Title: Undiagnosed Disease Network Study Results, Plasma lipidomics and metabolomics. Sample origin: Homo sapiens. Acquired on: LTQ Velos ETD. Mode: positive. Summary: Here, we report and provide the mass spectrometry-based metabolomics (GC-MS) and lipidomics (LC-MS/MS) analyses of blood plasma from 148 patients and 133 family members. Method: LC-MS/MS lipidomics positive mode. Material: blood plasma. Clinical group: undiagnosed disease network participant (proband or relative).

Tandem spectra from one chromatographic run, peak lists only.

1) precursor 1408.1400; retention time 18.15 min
889.618 18
888.629 198
887.662 745
886.705 529
807.714 13
719.639 10
718.642 39
717.628 33
706.472 17
705.562 201
704.607 999
703.710 843
686.632 30
685.645 27
367.145 13

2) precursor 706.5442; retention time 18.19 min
689.686 33
688.662 21
188.126 10
187.019 23
186.054 123
185.046 227
184.064 999

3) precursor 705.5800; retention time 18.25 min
687.653 112
686.687 64
186.057 99
185.065 267
184.074 999

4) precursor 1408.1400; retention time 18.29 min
1347.997 10
888.613 206
887.625 838
886.607 557
807.627 16
806.667 11
719.481 10
718.587 43
717.544 31
705.537 221
704.566 999
703.552 916
686.564 28
685.662 22
367.098 12

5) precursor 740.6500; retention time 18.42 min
722.689 131
721.745 27
710.834 82
681.384 13
599.581 29
502.431 16
186.061 70
185.044 208
184.056 999

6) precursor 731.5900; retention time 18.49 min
186.077 101
185.077 242
184.073 999
125.000 19

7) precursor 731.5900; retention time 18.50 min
713.620 212
186.065 104
185.052 278
184.037 999

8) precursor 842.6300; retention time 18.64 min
820.514 103
621.483 276
569.484 56
551.320 50
528.257 55
478.331 85
339.299 58
281.981 51
248.152 49
184.073 999
146.982 118
103.020 54

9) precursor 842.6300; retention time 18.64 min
825.552 14
824.651 15
812.624 20
805.528 196
804.513 600
796.444 12
788.620 14
784.582 999
783.586 384
782.669 92
681.399 11
659.530 33
657.571 27
605.519 14
602.558 12
588.445 14
577.440 11
184.000 53

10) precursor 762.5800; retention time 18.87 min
188.082 13
187.081 97
186.077 438
185.077 442
184.073 999
125.000 28
104.107 11

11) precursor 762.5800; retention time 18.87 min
499.415 13
498.467 19
188.119 23
187.038 108
186.050 482
185.044 534
184.020 999

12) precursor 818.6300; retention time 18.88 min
801.518 20
781.532 20
780.558 186
760.618 310
759.607 115
677.589 16
184.044 999
